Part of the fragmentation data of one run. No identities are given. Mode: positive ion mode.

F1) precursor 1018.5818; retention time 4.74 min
Dominant (over 50%): 464.2797, 522.2861
Major (20 to 50%): 465.2875, 482.2928, 523.2852
Minor (5 to 20%): 483.2885, 500.3014, 504.2826, 544.2741
Trace (up to 5%): 466.2731, 486.2675, 505.2791, 524.2896, 999.6154

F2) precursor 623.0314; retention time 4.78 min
Dominant (over 50%): 540.0061, 623.0327
Major (20 to 50%): 393.9704, 455.9864, 475.9941, 477.9884, 558.0168
Minor (5 to 20%): 269.9413, 287.9469, 289.9451, 291.9420, 329.9543, 331.9518, 351.9586, 353.9510, 413.9772, 415.9691, 457.9813, 478.9850, 541.0102
Trace (up to 5%): 290.9287, 559.0157

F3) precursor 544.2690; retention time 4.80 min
Dominant (over 50%): 544.2662
Minor (5 to 20%): 542.2477
Trace (up to 5%): 144.0989, 197.0932, 211.1207, 243.9985, 332.1360, 375.3112, 411.1714, 413.2735, 526.2629, 527.3362

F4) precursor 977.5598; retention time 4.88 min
Dominant (over 50%): 464.2795, 478.2595, 500.2434
Major (20 to 50%): 465.2855, 479.2671
Minor (5 to 20%): 148.0056, 335.2413, 353.2485, 460.2477, 466.2782, 480.2593, 482.2849, 501.2427, 502.2443, 522.2284, 522.2603
Trace (up to 5%): 126.0201, 353.2108, 354.2560, 382.2036, 500.3099, 504.2924

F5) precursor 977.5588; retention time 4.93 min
Dominant (over 50%): 464.2857, 478.2593, 500.2413
Major (20 to 50%): 465.2851, 479.2655, 501.2409
Minor (5 to 20%): 464.2139, 466.2706, 480.2646, 482.2864, 483.2951, 500.1335, 500.3052, 502.2382, 522.2462, 522.2876, 544.2590
Trace (up to 5%): 152.0585, 359.1726, 465.2113, 479.1361, 501.1622

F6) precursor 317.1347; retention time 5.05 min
Dominant (over 50%): 317.1311
Minor (5 to 20%): 102.0672, 115.0600, 117.0712, 121.1025, 124.0322, 145.0628, 159.0858, 167.0113, 169.0936, 172.0747, 183.1115, 196.0789, 198.1244, 203.1458, 215.1443, 216.1165, 223.1175, 241.1953, 261.0612, 277.1385, 281.1705

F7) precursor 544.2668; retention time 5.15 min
Dominant (over 50%): 544.2692
Minor (5 to 20%): 95.0482, 95.0818, 96.0916, 99.0770, 149.1356, 239.1471, 315.1602, 397.3268, 542.2175
Trace (up to 5%): 201.0217, 247.0908, 257.1009, 261.1807, 281.1154, 357.2711, 451.2266, 542.3136

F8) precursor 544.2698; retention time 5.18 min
Dominant (over 50%): 544.2664
Minor (5 to 20%): 542.2320
Trace (up to 5%): 113.0689, 121.1004, 163.0435, 184.0697, 195.0705, 213.1606, 226.1584, 274.2017, 283.0022, 329.1464, 523.2818

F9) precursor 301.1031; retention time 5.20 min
Dominant (over 50%): 143.0854, 284.2939
Major (20 to 50%): 102.0946, 106.0889, 115.0434, 133.0400, 145.1038, 148.0820, 150.1035, 213.1953, 239.1770, 240.2617, 256.2695

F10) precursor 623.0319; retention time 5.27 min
Dominant (over 50%): 540.0059, 623.0325
Major (20 to 50%): 393.9718, 455.9862, 477.9866, 558.0191
Minor (5 to 20%): 269.9337, 289.9400, 331.9532, 351.9610, 352.9496, 353.9520, 395.9689, 413.9789, 415.9722, 457.9890, 475.9944, 541.0058, 559.0220
Trace (up to 5%): 391.9751, 411.9791, 478.9856

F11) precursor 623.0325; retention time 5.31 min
Dominant (over 50%): 540.0063, 623.0311
Major (20 to 50%): 393.9705, 477.9894, 558.0179
Minor (5 to 20%): 287.9488, 289.9413, 331.9514, 351.9578, 353.9566, 373.9637, 413.9751, 415.9702, 455.9863, 457.9826, 475.9945, 478.9857, 541.0107
Trace (up to 5%): 269.9374, 329.9603, 395.9669, 416.9590

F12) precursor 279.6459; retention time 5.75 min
Dominant (over 50%): 184.0747, 203.0695
Major (20 to 50%): 185.0558, 204.0715
Minor (5 to 20%): 104.0983, 105.0725, 130.9977, 136.9220, 141.0733, 149.0193, 167.0225, 186.0707, 190.9554, 198.9688, 205.0680, 205.0973, 206.1082, 216.9773, 218.1015, 221.0788, 228.9718, 258.0442

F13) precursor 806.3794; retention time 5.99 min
Dominant (over 50%): 339.2876
Major (20 to 50%): 340.2905, 480.3063
Minor (5 to 20%): 216.0632, 308.2934, 462.2963
Trace (up to 5%): 155.0106, 265.2516, 341.2960, 419.2542, 481.3109

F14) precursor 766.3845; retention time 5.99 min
Dominant (over 50%): 397.2708, 438.2988, 440.3115
Major (20 to 50%): 104.1072, 173.0221, 184.0699, 266.2873, 299.2948, 422.3041, 441.3155, 459.2484
Minor (5 to 20%): 98.9821, 155.0107, 284.2954, 300.2924, 327.0743, 398.2737, 420.2827, 439.3068, 478.3239, 496.3421, 518.3245

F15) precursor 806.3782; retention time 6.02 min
Dominant (over 50%): 339.2876
Major (20 to 50%): 340.2880
Minor (5 to 20%): 155.0094, 216.0617, 308.2935, 462.2931, 480.3080, 485.2609, 544.3394
Trace (up to 5%): 104.1053, 419.2612, 481.3121

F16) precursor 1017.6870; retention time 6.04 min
Dominant (over 50%): 496.3372, 522.3536
Major (20 to 50%): 104.1061, 184.0727, 497.3411, 523.3574
Minor (5 to 20%): 504.3415, 524.3575, 1017.6892
Trace (up to 5%): 478.3259, 498.3438, 518.3199

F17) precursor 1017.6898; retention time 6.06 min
Dominant (over 50%): 184.0731, 496.3376, 522.3536
Major (20 to 50%): 104.1058, 497.3398, 523.3574
Minor (5 to 20%): 518.3208, 1017.6925
Trace (up to 5%): 459.2487, 478.3263, 498.3412, 504.3382, 522.2387, 524.3508, 544.3329

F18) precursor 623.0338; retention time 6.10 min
Dominant (over 50%): 540.0049, 623.0340
Major (20 to 50%): 299.1248, 393.9717, 455.9912, 477.9894, 558.0177
Minor (5 to 20%): 245.0778, 287.9459, 289.9460, 300.1268, 327.0776, 329.9597, 331.9510, 349.0591, 351.9602, 353.9567, 413.9773, 415.9705, 457.9849, 475.9932, 541.0055

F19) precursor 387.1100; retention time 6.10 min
Dominant (over 50%): 327.0764
Minor (5 to 20%): 153.0699, 233.0346, 251.0452, 328.0812
Trace (up to 5%): 152.0627, 349.0593

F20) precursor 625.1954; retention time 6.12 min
Dominant (over 50%): 622.0297
Major (20 to 50%): 299.1254, 623.0324
Minor (5 to 20%): 245.0775, 300.1283, 477.9886, 540.0060, 558.0186
Trace (up to 5%): 327.0772, 349.0594, 393.9712, 413.9733, 455.9869, 475.9953, 541.0129

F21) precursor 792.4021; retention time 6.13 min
Dominant (over 50%): 184.0727
Major (20 to 50%): 104.1047, 173.0250, 327.2895, 466.3322
Minor (5 to 20%): 124.9971, 142.0258, 185.0770, 327.0777, 349.0594, 423.2903, 448.3173, 459.2512, 466.2601, 467.3112, 467.3392, 468.3215, 485.1858, 485.2312, 485.2696, 486.2707, 544.3546

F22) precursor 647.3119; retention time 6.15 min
Dominant (over 50%): 341.3034
Major (20 to 50%): 188.0919, 321.2376, 342.3079
Minor (5 to 20%): 122.0600, 140.0706, 152.0695, 189.0956, 206.1023, 220.0349, 294.0689, 317.2085, 318.2112, 319.2200, 322.2415, 343.3076, 349.0544, 542.3229, 560.3329, 561.3396
Trace (up to 5%): 276.0677, 590.3281

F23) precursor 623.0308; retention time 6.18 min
Dominant (over 50%): 540.0049, 623.0311
Major (20 to 50%): 393.9713, 455.9858, 475.9931, 477.9895, 558.0192
Minor (5 to 20%): 287.9446, 289.9416, 290.9321, 299.1231, 331.9564, 333.9479, 349.0558, 351.9541, 353.9513, 395.9698, 413.9744, 415.9740, 457.9746, 478.9902, 541.0154

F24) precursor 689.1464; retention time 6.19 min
Dominant (over 50%): 349.0575, 363.0735
Minor (5 to 20%): 350.0638, 364.0761, 365.1343
Trace (up to 5%): 365.0829, 381.0868

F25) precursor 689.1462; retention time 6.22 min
Dominant (over 50%): 349.0582, 363.0739
Minor (5 to 20%): 350.0656, 364.0778, 365.1353
Trace (up to 5%): 381.0898

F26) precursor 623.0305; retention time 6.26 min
Dominant (over 50%): 540.0058, 623.0299
Major (20 to 50%): 393.9700, 475.9914, 477.9862, 558.0156
Minor (5 to 20%): 125.9945, 269.9344, 289.9432, 299.1244, 331.9525, 333.9513, 351.9615, 413.9787, 415.9690, 455.9852, 457.9832, 478.9866, 541.0091
Trace (up to 5%): 287.9466, 373.9591, 539.9077

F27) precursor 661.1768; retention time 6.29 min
Dominant (over 50%): 335.1218
Minor (5 to 20%): 149.0236, 202.0704, 220.0825, 299.1245, 336.1213, 337.0971, 341.3034, 349.0611
Trace (up to 5%): 203.0726, 245.0782, 277.1440, 342.3100

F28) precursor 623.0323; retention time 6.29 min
Dominant (over 50%): 540.0052, 623.0309
Major (20 to 50%): 301.1376, 393.9666, 475.9948, 477.9875, 558.0156
Minor (5 to 20%): 125.9897, 289.9420, 291.9416, 327.0793, 331.9532, 349.0574, 351.9564, 353.9533, 413.9783, 415.9727, 455.9877, 457.9856, 541.0060
Trace (up to 5%): 287.9406, 478.9786

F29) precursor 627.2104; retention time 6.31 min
Dominant (over 50%): 301.1391
Minor (5 to 20%): 302.1423, 349.0573

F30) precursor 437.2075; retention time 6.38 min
Dominant (over 50%): 297.0638
Major (20 to 50%): 241.0007, 259.0081, 271.0826, 315.0737, 353.1245, 409.1893, 427.0634
Minor (5 to 20%): 140.0683, 149.0139, 204.9829, 279.0558, 283.0849, 298.0685, 320.0638, 320.0872, 354.1274, 371.0120, 371.1440, 389.0255, 410.1885, 427.1974

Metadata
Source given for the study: animalia
Mass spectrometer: maXis
Preparation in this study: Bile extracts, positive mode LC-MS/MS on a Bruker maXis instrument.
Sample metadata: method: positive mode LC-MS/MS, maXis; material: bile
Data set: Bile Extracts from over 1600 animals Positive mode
